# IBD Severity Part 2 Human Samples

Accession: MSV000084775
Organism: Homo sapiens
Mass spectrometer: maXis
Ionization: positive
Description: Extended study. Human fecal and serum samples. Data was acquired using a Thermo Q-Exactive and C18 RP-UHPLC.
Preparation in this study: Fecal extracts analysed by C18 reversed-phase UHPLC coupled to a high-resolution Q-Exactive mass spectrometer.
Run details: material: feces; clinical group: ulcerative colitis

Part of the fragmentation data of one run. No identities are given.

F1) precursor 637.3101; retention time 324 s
1. 367.154(100)
2. 335.134(94)
3. 349.143(87)
4. 224.066(64)
5. 510.226(56)
6. 89.061(55)
7. 456.217(49)
8. 634.296(44)
9. 180.103(43)
10. 337.150(36)

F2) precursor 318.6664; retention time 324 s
1. 180.102(100)
2. 224.059(18)
3. 206.048(16)
4. 222.043(12)
5. 124.075(10)
6. 242.070(10)
7. 240.055(9)
8. 181.106(9)
9. 204.033(8)
10. 138.092(5)

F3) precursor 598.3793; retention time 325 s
1. 180.102(100)
2. 181.105(14)
3. 303.170(10)
4. 305.185(4)
5. 304.173(4)
6. 470.263(2)

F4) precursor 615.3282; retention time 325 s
1. 313.153(100)
2. 202.085(70)
3. 325.153(61)
4. 315.167(58)
5. 314.156(26)
6. 180.101(19)
7. 327.168(18)
8. 490.230(13)
9. 102.066(12)
10. 148.073(11)

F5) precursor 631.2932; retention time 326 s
1. 133.085(100)
2. 124.080(88)
3. 508.205(70)
4. 89.060(69)
5. 180.101(54)
6. 510.226(53)
7. 102.066(52)
8. 166.087(47)
9. 188.102(47)
10. 177.114(45)

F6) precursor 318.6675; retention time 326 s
1. 180.102(100)
2. 206.050(21)
3. 224.061(20)
4. 240.054(17)
5. 242.072(15)
6. 181.104(14)
7. 204.031(13)
8. 222.045(12)
9. 137.059(9)
10. 124.077(8)

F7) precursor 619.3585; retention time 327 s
1. 540.007(100)
2. 315.168(71)
3. 202.085(49)
4. 313.153(30)
5. 558.018(26)
6. 477.990(26)
7. 327.168(22)
8. 393.974(18)
9. 89.059(14)
10. 475.998(14)

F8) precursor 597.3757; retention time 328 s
1. 180.102(100)
2. 303.170(14)
3. 181.105(13)
4. 305.184(9)
5. 133.084(7)
6. 89.059(6)
7. 304.175(5)
8. 470.268(4)
9. 188.107(3)
10. 177.114(3)

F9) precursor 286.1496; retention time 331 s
1. 201.055(100)
2. 115.054(98)
3. 135.044(56)
4. 143.048(54)
5. 171.045(36)
6. 173.060(18)
7. 202.060(14)
8. 69.070(10)
9. 159.041(8)
10. 172.049(7)

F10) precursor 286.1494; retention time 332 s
1. 115.054(100)
2. 201.055(87)
3. 143.049(56)
4. 135.044(54)
5. 171.044(34)
6. 173.058(14)
7. 202.058(11)
8. 159.043(10)
9. 144.054(6)
10. 116.057(6)

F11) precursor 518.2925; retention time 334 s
1. 431.247(100)
2. 413.237(58)
3. 449.256(40)
4. 432.246(17)
5. 450.261(16)
6. 395.226(15)
7. 414.239(12)
8. 433.251(7)
9. 495.259(7)
10. 396.227(6)

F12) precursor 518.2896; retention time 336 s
1. 431.247(100)
2. 413.237(71)
3. 449.256(65)
4. 432.249(20)
5. 395.223(19)
6. 414.241(18)
7. 450.265(14)
8. 467.266(13)
9. 468.271(8)
10. 477.257(5)

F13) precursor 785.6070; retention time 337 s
1. 357.279(100)
2. 358.284(32)
3. 339.268(13)
4. 375.289(9)
5. 340.271(8)
6. 321.257(4)
7. 376.294(4)
8. 359.285(3)
9. 175.148(3)
10. 223.173(3)

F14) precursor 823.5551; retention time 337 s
1. 805.526(100)
2. 449.253(80)
3. 806.534(80)
4. 467.270(66)
5. 431.272(40)
6. 433.205(38)
7. 431.236(36)
8. 807.526(36)
9. 124.081(35)
10. 745.158(32)

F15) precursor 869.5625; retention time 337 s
1. 823.537(100)
2. 824.542(62)
3. 825.552(20)
4. 473.238(9)
5. 474.240(9)
6. 475.238(7)
7. 437.264(7)
8. 805.529(7)
9. 865.571(5)
10. 823.441(5)

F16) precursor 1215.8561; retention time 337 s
1. 823.541(100)
2. 824.543(40)
3. 825.549(15)
4. 825.485(9)
5. 821.536(6)
6. 841.557(5)
7. 829.539(4)

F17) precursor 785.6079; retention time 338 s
1. 357.278(100)
2. 358.284(22)
3. 339.270(15)
4. 375.291(12)
5. 355.264(7)
6. 373.274(5)
7. 376.297(4)
8. 340.268(4)
9. 121.099(4)
10. 359.285(3)

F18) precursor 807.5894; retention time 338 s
1. 415.282(100)
2. 413.267(40)
3. 416.286(28)
4. 414.270(14)
5. 417.279(5)
6. 133.084(4)
7. 487.012(3)
8. 140.148(3)
9. 341.022(3)

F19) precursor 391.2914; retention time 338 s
1. 309.259(100)
2. 145.100(89)
3. 201.163(54)
4. 355.264(51)
5. 213.163(51)
6. 199.149(42)
7. 310.264(39)
8. 147.117(36)
9. 133.101(32)
10. 215.179(31)

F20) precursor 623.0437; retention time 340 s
1. 540.007(100)
2. 477.991(38)
3. 558.016(27)
4. 475.995(15)
5. 393.972(15)
6. 455.987(12)
7. 413.976(12)
8. 541.007(8)
9. 415.970(8)
10. 331.956(7)

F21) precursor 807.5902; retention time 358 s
1. 415.283(100)
2. 416.286(29)
3. 433.293(15)
4. 357.279(13)
5. 608.420(6)
6. 608.921(5)
7. 417.289(4)
8. 434.297(4)
9. 358.283(3)
10. 609.425(2)

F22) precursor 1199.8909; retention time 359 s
1. 807.575(100)
2. 415.282(70)
3. 808.578(52)
4. 416.286(18)
5. 809.581(14)
6. 433.293(11)
7. 608.421(3)
8. 434.297(3)
9. 810.585(3)
10. 417.288(3)

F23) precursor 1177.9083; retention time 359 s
1. 785.593(100)
2. 357.279(70)
3. 786.596(52)
4. 375.290(35)
5. 358.282(18)
6. 787.600(14)
7. 767.583(10)
8. 376.294(9)
9. 393.300(6)
10. 768.586(5)

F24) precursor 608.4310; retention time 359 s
1. 357.279(100)
2. 358.282(26)
3. 449.258(9)
4. 412.275(7)
5. 421.279(6)
6. 412.775(5)
7. 339.268(5)
8. 403.267(5)
9. 431.245(4)
10. 467.267(4)

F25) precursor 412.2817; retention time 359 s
1. 357.279(100)
2. 358.281(19)
3. 395.226(6)
4. 215.179(6)
5. 275.203(5)
6. 121.102(5)
7. 161.134(5)
8. 221.152(5)
9. 149.134(4)
10. 359.284(4)

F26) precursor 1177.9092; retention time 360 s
1. 785.594(100)
2. 357.279(79)
3. 786.596(51)
4. 375.290(39)
5. 358.283(18)
6. 787.599(15)
7. 767.582(11)
8. 376.293(10)
9. 393.300(7)
10. 768.588(5)

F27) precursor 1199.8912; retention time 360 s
1. 807.575(100)
2. 415.282(71)
3. 808.578(49)
4. 416.285(18)
5. 809.580(15)
6. 433.292(11)
7. 413.266(6)
8. 608.420(3)
9. 434.298(3)
10. 417.289(3)

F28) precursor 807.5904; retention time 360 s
1. 415.282(100)
2. 416.285(28)
3. 433.294(15)
4. 413.267(13)
5. 357.280(11)
6. 608.922(5)
7. 608.418(5)
8. 434.296(5)
9. 417.289(4)
10. 414.270(3)

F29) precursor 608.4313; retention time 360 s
1. 357.279(100)
2. 358.282(26)
3. 412.273(8)
4. 411.266(7)
5. 421.277(7)
6. 449.257(6)
7. 467.268(6)
8. 403.271(6)
9. 411.770(5)
10. 339.268(4)

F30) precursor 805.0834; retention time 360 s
1. 415.282(100)
2. 413.267(26)
3. 608.419(22)
4. 416.285(19)
5. 608.921(17)
6. 433.292(16)
7. 609.422(7)
8. 414.270(7)
9. 357.279(5)
10. 607.409(4)

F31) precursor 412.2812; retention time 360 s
1. 357.279(100)
2. 358.283(21)
3. 215.178(10)
4. 395.227(8)
5. 135.116(7)
6. 109.101(6)
7. 147.117(5)
8. 275.203(5)
9. 355.262(5)
10. 161.134(5)

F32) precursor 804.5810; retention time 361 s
1. 415.282(100)
2. 413.267(28)
3. 608.419(22)
4. 416.286(17)
5. 608.920(17)
6. 433.292(16)
7. 609.423(7)
8. 414.270(7)
9. 357.278(5)
10. 434.295(3)

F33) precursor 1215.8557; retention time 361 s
1. 823.538(100)
2. 824.542(57)
3. 825.542(18)
4. 821.529(15)
5. 822.524(10)
6. 829.560(8)
7. 827.545(7)
8. 824.040(6)
9. 830.561(3)
10. 357.280(3)

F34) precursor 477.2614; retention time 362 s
1. 431.247(100)
2. 449.257(72)
3. 413.239(63)
4. 467.269(29)
5. 415.281(25)
6. 395.227(25)
7. 432.252(23)
8. 450.263(22)
9. 416.284(16)
10. 414.243(10)

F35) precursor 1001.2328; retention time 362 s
1. 608.923(100)
2. 608.418(100)
3. 609.423(31)
4. 607.411(27)
5. 805.074(16)
6. 805.566(11)
7. 823.549(11)
8. 609.916(9)
9. 610.421(7)
10. 358.278(6)

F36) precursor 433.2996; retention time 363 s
1. 431.249(100)
2. 413.236(71)
3. 357.278(55)
4. 395.227(40)
5. 358.280(20)
6. 414.236(13)
7. 95.086(11)
8. 107.087(11)
9. 149.134(10)
10. 147.116(10)

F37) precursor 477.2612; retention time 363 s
1. 431.248(100)
2. 413.234(42)
3. 449.259(38)
4. 467.266(32)
5. 395.227(16)
6. 414.241(14)
7. 432.256(13)
8. 468.270(13)
9. 474.323(12)
10. 450.265(11)

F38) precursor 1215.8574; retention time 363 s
1. 823.541(100)
2. 824.538(39)
3. 825.554(16)
4. 829.558(9)
5. 821.512(6)
6. 827.566(5)
7. 830.572(4)

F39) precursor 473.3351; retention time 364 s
1. 431.251(100)
2. 449.251(70)
3. 413.237(68)
4. 447.243(56)
5. 415.285(48)
6. 448.237(35)
7. 467.265(26)
8. 437.261(24)
9. 80.948(23)
10. 433.292(23)

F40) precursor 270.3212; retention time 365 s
1. 186.222(100)
2. 187.226(17)
3. 184.208(15)
4. 102.128(11)
5. 91.054(10)
6. 186.054(8)
7. 214.917(7)
8. 223.079(7)

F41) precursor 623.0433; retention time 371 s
1. 540.007(100)
2. 558.013(37)
3. 477.991(34)
4. 475.992(26)
5. 393.970(24)
6. 415.973(16)
7. 455.986(16)
8. 413.977(10)
9. 331.957(9)
10. 541.011(9)

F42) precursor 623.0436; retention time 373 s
1. 540.007(100)
2. 558.017(43)
3. 477.993(36)
4. 393.970(24)
5. 475.991(21)
6. 455.985(19)
7. 415.972(19)
8. 413.974(11)
9. 331.954(9)
10. 559.020(7)

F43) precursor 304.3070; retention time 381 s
1. 91.054(100)
2. 212.238(25)
3. 92.058(13)
4. 213.243(5)
5. 237.073(5)
6. 181.070(5)

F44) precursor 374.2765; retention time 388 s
1. 123.044(100)
2. 163.074(12)
3. 124.050(11)
4. 133.063(9)
5. 188.023(7)
6. 91.055(6)
7. 246.983(5)

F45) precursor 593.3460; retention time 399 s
1. 301.155(100)
2. 180.102(29)
3. 302.159(23)
4. 299.140(8)
5. 181.103(5)
6. 300.142(3)
7. 303.160(3)
8. 308.127(2)

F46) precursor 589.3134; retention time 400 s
1. 301.154(100)
2. 299.139(59)
3. 180.103(53)
4. 308.130(12)
5. 300.144(9)
6. 303.170(8)
7. 164.921(7)
8. 302.151(5)
9. 242.926(5)
10. 181.108(4)

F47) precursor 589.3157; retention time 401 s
1. 301.155(100)
2. 299.141(57)
3. 180.103(35)
4. 303.171(24)
5. 302.156(13)
6. 308.129(12)
7. 466.236(11)
8. 464.216(6)
9. 164.920(5)
10. 465.236(5)

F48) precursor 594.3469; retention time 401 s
1. 301.155(100)
2. 180.102(35)
3. 308.125(21)
4. 302.156(11)
5. 303.168(9)
6. 309.132(6)
7. 326.134(6)
8. 299.146(5)
9. 181.105(4)
10. 273.161(3)

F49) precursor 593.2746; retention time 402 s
1. 301.154(100)
2. 303.171(27)
3. 302.157(18)
4. 180.101(15)
5. 466.237(10)
6. 304.177(8)
7. 591.323(4)
8. 306.185(3)
9. 299.141(3)
10. 188.102(3)

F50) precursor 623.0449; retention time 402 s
1. 540.006(100)
2. 558.016(38)
3. 477.988(36)
4. 393.971(23)
5. 475.999(22)
6. 541.008(19)
7. 455.990(14)
8. 413.974(13)
9. 331.959(8)
10. 415.976(8)

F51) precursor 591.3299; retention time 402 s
1. 301.154(100)
2. 180.102(49)
3. 303.169(15)
4. 302.161(14)
5. 299.137(13)
6. 466.234(8)
7. 308.123(6)
8. 304.179(3)

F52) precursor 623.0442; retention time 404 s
1. 540.005(100)
2. 477.986(31)
3. 558.018(25)
4. 455.989(18)
5. 541.012(15)
6. 475.993(14)
7. 413.977(13)
8. 393.973(12)
9. 415.971(9)
10. 331.952(6)

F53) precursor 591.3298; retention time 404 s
1. 301.155(100)
2. 180.101(51)
3. 302.159(18)
4. 299.139(9)
5. 181.105(8)
6. 303.172(8)
7. 308.126(7)
8. 466.230(6)
9. 309.128(2)
10. 302.120(2)

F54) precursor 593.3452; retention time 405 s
1. 301.155(100)
2. 180.102(32)
3. 302.158(24)
4. 303.169(6)
5. 181.105(4)
6. 466.232(3)
7. 304.173(2)

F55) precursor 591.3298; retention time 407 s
1. 301.155(100)
2. 180.102(39)
3. 302.158(22)
4. 303.170(13)
5. 466.235(7)
6. 181.105(4)
7. 304.172(4)
8. 124.075(3)
9. 299.140(3)

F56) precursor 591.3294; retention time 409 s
1. 301.155(100)
2. 180.101(35)
3. 302.160(18)
4. 303.169(16)
5. 466.232(6)
6. 304.174(4)
7. 467.241(4)
8. 181.103(3)
9. 299.139(3)
10. 124.076(2)

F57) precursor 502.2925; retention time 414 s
1. 451.274(100)
2. 433.263(85)
3. 415.252(53)
4. 397.243(30)
5. 452.278(28)
6. 434.269(18)
7. 416.255(13)
8. 398.244(7)
9. 453.284(5)
10. 435.272(3)

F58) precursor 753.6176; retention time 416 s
1. 359.295(100)
2. 360.297(26)
3. 341.284(17)
4. 323.274(10)
5. 149.133(9)
6. 195.138(8)
7. 163.148(7)
8. 249.186(7)
9. 263.201(6)
10. 135.117(6)

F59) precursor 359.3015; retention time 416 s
1. 135.117(100)
2. 121.101(86)
3. 95.085(69)
4. 149.133(68)
5. 107.086(67)
6. 81.070(53)
7. 93.070(49)
8. 109.101(46)
9. 163.149(38)
10. 133.101(36)

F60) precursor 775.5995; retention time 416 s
1. 399.287(100)
2. 400.291(29)
3. 359.294(17)
4. 755.532(9)
5. 360.297(6)
6. 756.529(5)
7. 773.544(4)
8. 401.295(4)
9. 433.261(3)
10. 415.253(2)

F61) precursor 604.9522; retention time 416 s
1. 359.295(100)
2. 360.297(24)
3. 357.277(20)
4. 433.261(13)
5. 415.254(12)
6. 263.201(8)
7. 149.134(7)
8. 83.086(6)
9. 163.148(6)
10. 223.168(5)

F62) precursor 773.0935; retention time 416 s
1. 399.287(100)
2. 400.289(20)
3. 359.296(14)
4. 360.296(5)
5. 755.530(4)
6. 341.283(4)
7. 401.300(3)
8. 357.281(3)
9. 756.526(2)

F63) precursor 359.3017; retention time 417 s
1. 107.085(100)
2. 135.117(94)
3. 121.101(87)
4. 149.133(86)
5. 95.086(81)
6. 109.101(78)
7. 93.070(77)
8. 81.070(57)
9. 119.086(46)
10. 133.101(36)

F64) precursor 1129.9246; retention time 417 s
1. 359.294(100)
2. 360.296(24)
3. 753.599(11)
4. 341.283(10)
5. 361.300(4)
6. 735.588(4)
7. 754.606(4)
8. 342.290(2)
9. 736.597(2)
10. 717.577(2)

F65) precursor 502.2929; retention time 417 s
1. 451.272(100)
2. 433.262(70)
3. 415.254(50)
4. 452.273(26)
5. 397.242(22)
6. 434.267(14)
7. 416.257(11)
8. 398.244(7)
9. 435.272(4)
10. 469.290(4)

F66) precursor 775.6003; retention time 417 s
1. 399.286(100)
2. 400.288(21)
3. 359.294(15)
4. 360.293(6)
5. 755.524(4)
6. 341.280(4)
7. 401.294(4)
8. 433.267(3)
9. 249.191(3)
10. 773.545(3)

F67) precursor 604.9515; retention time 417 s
1. 359.294(100)
2. 360.298(19)
3. 415.247(16)
4. 433.263(14)
5. 451.276(13)
6. 277.215(12)
7. 357.276(11)
8. 341.283(11)
9. 195.135(10)
10. 144.076(9)

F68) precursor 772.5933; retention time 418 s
1. 399.286(100)
2. 400.291(27)
3. 359.294(14)
4. 557.417(5)
5. 755.523(4)
6. 353.198(4)
7. 379.744(4)
8. 341.285(3)
9. 357.277(3)
10. 401.294(3)

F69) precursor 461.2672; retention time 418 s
1. 433.263(100)
2. 451.270(98)
3. 415.249(94)
4. 397.242(46)
5. 452.274(41)
6. 434.266(37)
7. 398.243(27)
8. 416.256(20)
9. 435.260(8)
10. 436.290(7)

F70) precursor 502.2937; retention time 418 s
1. 451.272(100)
2. 433.262(63)
3. 415.251(56)
4. 452.277(37)
5. 397.240(28)
6. 434.263(16)
7. 416.255(14)
8. 398.244(8)
9. 453.289(7)
10. 469.280(4)

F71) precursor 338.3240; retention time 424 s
1. 268.299(100)
2. 269.304(19)
3. 254.285(5)
4. 58.065(2)
5. 69.069(2)
6. 270.311(2)
7. 198.912(2)

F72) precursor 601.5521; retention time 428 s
1. 265.253(100)
2. 283.263(92)
3. 247.242(65)
4. 266.256(20)
5. 149.133(18)
6. 139.111(17)
7. 163.148(16)
8. 284.267(16)
9. 153.127(15)
10. 135.117(14)

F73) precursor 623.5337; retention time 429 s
1. 323.256(100)
2. 622.029(36)
3. 324.259(21)
4. 540.006(5)
5. 325.262(2)

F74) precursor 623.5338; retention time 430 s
1. 323.256(100)
2. 622.029(99)
3. 324.259(16)
4. 540.006(9)
5. 477.994(3)
6. 558.020(3)
7. 359.267(2)
8. 325.260(2)

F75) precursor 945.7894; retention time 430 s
1. 345.238(100)
2. 641.494(23)
3. 346.241(22)
4. 640.490(15)
5. 643.478(9)
6. 639.486(5)
7. 642.494(4)
8. 644.479(4)
9. 645.499(3)
10. 323.256(3)

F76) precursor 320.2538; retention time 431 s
1. 135.118(100)
2. 97.103(84)
3. 247.242(80)
4. 83.085(63)
5. 107.086(56)
6. 259.119(50)
7. 71.085(45)
8. 69.069(43)
9. 95.086(40)
10. 163.028(37)

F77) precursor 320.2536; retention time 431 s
1. 135.117(100)
2. 81.070(60)
3. 273.142(50)
4. 97.102(48)
5. 71.950(37)
6. 206.111(37)

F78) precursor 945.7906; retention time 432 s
1. 345.237(100)
2. 641.490(24)
3. 640.488(19)
4. 346.243(18)
5. 643.479(12)
6. 639.486(10)
7. 645.485(6)
8. 642.487(5)
9. 375.245(3)
10. 323.252(2)

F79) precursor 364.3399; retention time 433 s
1. 294.315(100)
2. 295.321(23)
3. 339.206(8)
4. 359.261(8)
5. 207.054(5)
6. 151.035(5)

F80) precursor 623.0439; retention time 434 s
1. 540.006(100)
2. 477.989(36)
3. 558.017(28)
4. 393.970(27)
5. 323.257(24)
6. 541.009(16)
7. 455.988(14)
8. 413.979(13)
9. 475.989(11)
10. 415.975(11)

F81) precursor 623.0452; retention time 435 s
1. 540.005(100)
2. 477.989(38)
3. 558.018(33)
4. 475.992(21)
5. 455.987(19)
6. 393.970(15)
7. 413.978(11)
8. 415.974(9)
9. 541.009(9)
10. 457.984(9)

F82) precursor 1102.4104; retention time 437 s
1. 644.011(100)
2. 481.368(19)
3. 645.016(12)
4. 482.369(6)
5. 479.348(5)
6. 646.017(5)

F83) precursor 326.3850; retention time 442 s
1. 186.221(100)
2. 184.213(17)
3. 58.065(16)
4. 187.225(14)

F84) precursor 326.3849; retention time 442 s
1. 186.220(100)
2. 187.220(33)
3. 83.084(12)
4. 184.206(12)

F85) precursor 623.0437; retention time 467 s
1. 540.007(100)
2. 477.990(44)
3. 558.017(38)
4. 475.994(27)
5. 455.989(21)
6. 393.968(15)
7. 541.014(14)
8. 331.961(12)
9. 415.972(11)
10. 413.975(11)

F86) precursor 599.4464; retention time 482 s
1. 337.205(100)
2. 319.194(38)
3. 338.207(21)
4. 320.199(15)
5. 355.215(9)
6. 355.262(4)
7. 356.217(3)
8. 325.209(2)

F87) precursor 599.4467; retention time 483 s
1. 337.205(100)
2. 319.192(37)
3. 338.208(18)
4. 320.201(10)
5. 355.218(8)
6. 355.261(7)
7. 356.266(3)
8. 197.082(2)
9. 597.394(2)

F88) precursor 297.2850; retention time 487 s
1. 93.070(100)
2. 107.085(90)
3. 95.086(87)
4. 79.054(84)
5. 81.070(71)
6. 83.085(64)
7. 69.070(62)
8. 121.102(60)
9. 97.065(54)
10. 135.117(47)

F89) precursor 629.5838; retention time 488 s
1. 297.279(100)
2. 265.253(71)
3. 247.242(61)
4. 298.282(22)
5. 337.204(20)
6. 266.257(15)
7. 248.243(12)
8. 135.117(12)
9. 97.100(9)
10. 181.157(8)

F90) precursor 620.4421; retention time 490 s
1. 540.007(100)
2. 558.015(34)
3. 477.989(26)
4. 414.301(23)
5. 541.014(16)
6. 455.983(16)
7. 475.993(16)
8. 393.971(14)
9. 339.269(13)
10. 415.968(10)

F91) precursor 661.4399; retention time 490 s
1. 454.294(100)
2. 455.299(29)
3. 456.296(11)
4. 133.089(4)
5. 350.299(3)
6. 457.316(3)

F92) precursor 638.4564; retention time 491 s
1. 414.300(100)
2. 339.267(56)
3. 415.303(46)
4. 340.273(22)
5. 215.181(22)
6. 158.080(20)
7. 175.147(14)
8. 201.170(14)
9. 203.148(12)
10. 76.041(12)

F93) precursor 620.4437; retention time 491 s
1. 540.007(100)
2. 477.989(28)
3. 558.018(28)
4. 455.991(17)
5. 393.973(13)
6. 414.297(11)
7. 475.998(9)
8. 201.169(9)
9. 289.944(9)
10. 395.965(8)

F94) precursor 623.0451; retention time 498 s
1. 540.005(100)
2. 477.991(49)
3. 475.992(30)
4. 558.017(28)
5. 393.970(26)
6. 455.988(21)
7. 541.010(13)
8. 290.924(9)
9. 415.968(9)
10. 351.961(6)

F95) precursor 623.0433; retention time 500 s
1. 540.008(100)
2. 558.017(38)
3. 477.988(32)
4. 393.968(22)
5. 475.992(18)
6. 413.978(15)
7. 415.972(15)
8. 541.011(10)
9. 455.988(10)
10. 351.957(8)

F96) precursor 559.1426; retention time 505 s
1. 184.891(100)
2. 223.065(67)
3. 357.074(59)
4. 80.947(54)
5. 62.981(51)
6. 276.155(51)

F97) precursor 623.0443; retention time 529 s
1. 540.007(100)
2. 558.013(26)
3. 477.986(22)
4. 541.008(17)
5. 331.955(16)
6. 475.995(16)
7. 415.971(16)
8. 455.989(13)
9. 393.970(8)
10. 413.977(8)

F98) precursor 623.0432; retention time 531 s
1. 540.008(100)
2. 477.991(33)
3. 558.015(26)
4. 475.994(22)
5. 455.989(16)
6. 393.975(15)
7. 413.982(12)
8. 541.007(10)
9. 269.940(8)
10. 415.970(8)

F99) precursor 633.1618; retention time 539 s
1. 223.068(100)
2. 184.888(93)
3. 225.066(86)
4. 356.067(83)
5. 300.068(82)

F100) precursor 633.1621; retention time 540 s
1. 357.069(100)
2. 355.073(89)
3. 356.070(80)
4. 301.056(70)
5. 184.892(49)
6. 286.013(47)
7. 225.040(46)
8. 240.141(44)
9. 280.888(44)
10. 359.025(43)

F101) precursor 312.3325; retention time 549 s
1. 88.076(100)
2. 102.092(70)
3. 116.105(42)
4. 71.048(41)
5. 130.122(40)
6. 69.069(31)
7. 83.086(30)
8. 135.117(24)
9. 84.089(22)
10. 214.216(21)

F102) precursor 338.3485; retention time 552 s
1. 83.086(100)
2. 69.070(75)
3. 97.101(65)
4. 95.085(56)
5. 93.070(50)
6. 97.065(50)
7. 121.101(44)
8. 100.076(43)
9. 107.085(39)
10. 111.080(39)

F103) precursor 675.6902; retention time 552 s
1. 338.342(100)
2. 321.315(25)
3. 339.345(22)
4. 303.306(12)
5. 97.101(6)
6. 322.319(6)
7. 282.280(4)
8. 123.117(4)
9. 109.100(4)
10. 83.086(4)

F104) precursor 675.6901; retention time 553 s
1. 338.343(100)
2. 321.315(27)
3. 339.345(23)
4. 303.306(13)
5. 111.117(7)
6. 97.102(6)
7. 322.320(6)
8. 135.117(6)
9. 83.086(5)
10. 128.107(5)

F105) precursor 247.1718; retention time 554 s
1. 124.087(100)
2. 148.086(24)
3. 107.060(10)
4. 149.086(7)
5. 66.033(7)
6. 165.117(6)
7. 125.091(6)

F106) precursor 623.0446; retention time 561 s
1. 540.007(100)
2. 477.990(28)
3. 558.017(26)
4. 393.970(21)
5. 455.987(16)
6. 331.955(14)
7. 475.999(14)
8. 413.976(12)
9. 541.007(11)
10. 415.976(9)

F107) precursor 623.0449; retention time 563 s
1. 540.007(100)
2. 475.994(31)
3. 477.990(30)
4. 558.020(26)
5. 455.986(16)
6. 413.976(14)
7. 393.970(12)
8. 415.972(11)
9. 541.010(10)
10. 331.965(6)

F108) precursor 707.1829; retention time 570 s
1. 357.067(100)
2. 361.029(75)
3. 355.071(67)
4. 225.058(58)
5. 432.087(51)
6. 330.979(40)
7. 286.024(39)
8. 307.188(36)
9. 356.068(36)
10. 73.049(35)

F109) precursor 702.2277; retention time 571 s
1. 355.070(100)
2. 223.064(57)
3. 299.063(44)
4. 356.068(41)
5. 359.024(40)
6. 371.104(36)
7. 285.011(26)
8. 429.085(22)
9. 281.050(18)
10. 301.063(15)

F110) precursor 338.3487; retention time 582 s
1. 83.086(100)
2. 95.086(57)
3. 97.100(54)
4. 69.070(54)
5. 93.070(49)
6. 135.116(46)
7. 121.101(44)
8. 100.076(42)
9. 107.085(40)
10. 79.055(37)

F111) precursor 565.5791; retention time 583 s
1. 282.280(100)
2. 310.311(88)
3. 281.298(29)
4. 327.339(22)
5. 311.312(18)
6. 309.327(17)
7. 299.309(15)
8. 328.343(12)
9. 283.282(8)
10. 562.126(6)

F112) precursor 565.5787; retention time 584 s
1. 282.279(100)
2. 310.313(99)
3. 281.295(31)
4. 311.315(27)
5. 309.329(26)
6. 283.282(23)
7. 299.307(18)
8. 328.338(13)
9. 327.343(12)
10. 184.889(9)

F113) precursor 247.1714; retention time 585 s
1. 124.087(100)
2. 107.060(16)
3. 148.086(12)
4. 66.034(10)
5. 149.087(6)
6. 165.110(6)
7. 83.062(5)
8. 166.116(4)

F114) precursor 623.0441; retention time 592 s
1. 540.008(100)
2. 558.016(36)
3. 477.992(35)
4. 475.996(26)
5. 393.972(18)
6. 541.012(15)
7. 455.989(14)
8. 415.972(13)
9. 413.976(12)
10. 331.953(9)

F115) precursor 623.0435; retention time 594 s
1. 540.006(100)
2. 477.990(34)
3. 558.012(30)
4. 475.994(21)
5. 455.991(19)
6. 541.010(15)
7. 393.974(13)
8. 413.982(13)
9. 331.957(12)
10. 457.987(6)

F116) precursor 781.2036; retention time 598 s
1. 356.072(100)
2. 371.101(61)
3. 357.065(53)
4. 372.100(51)
5. 355.068(48)
6. 223.063(41)
7. 373.105(41)
8. 299.063(40)
9. 429.096(38)
10. 446.121(33)

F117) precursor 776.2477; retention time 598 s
1. 355.069(100)
2. 371.101(67)
3. 299.063(40)
4. 359.027(40)
5. 356.074(37)
6. 430.088(34)
7. 372.104(29)
8. 429.085(26)
9. 357.069(23)
10. 285.009(22)

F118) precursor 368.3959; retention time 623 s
1. 88.076(100)
2. 95.084(53)
3. 109.100(51)
4. 102.090(50)
5. 267.002(44)
6. 137.059(42)
7. 86.063(38)
8. 83.084(35)
9. 135.117(33)
10. 228.233(32)
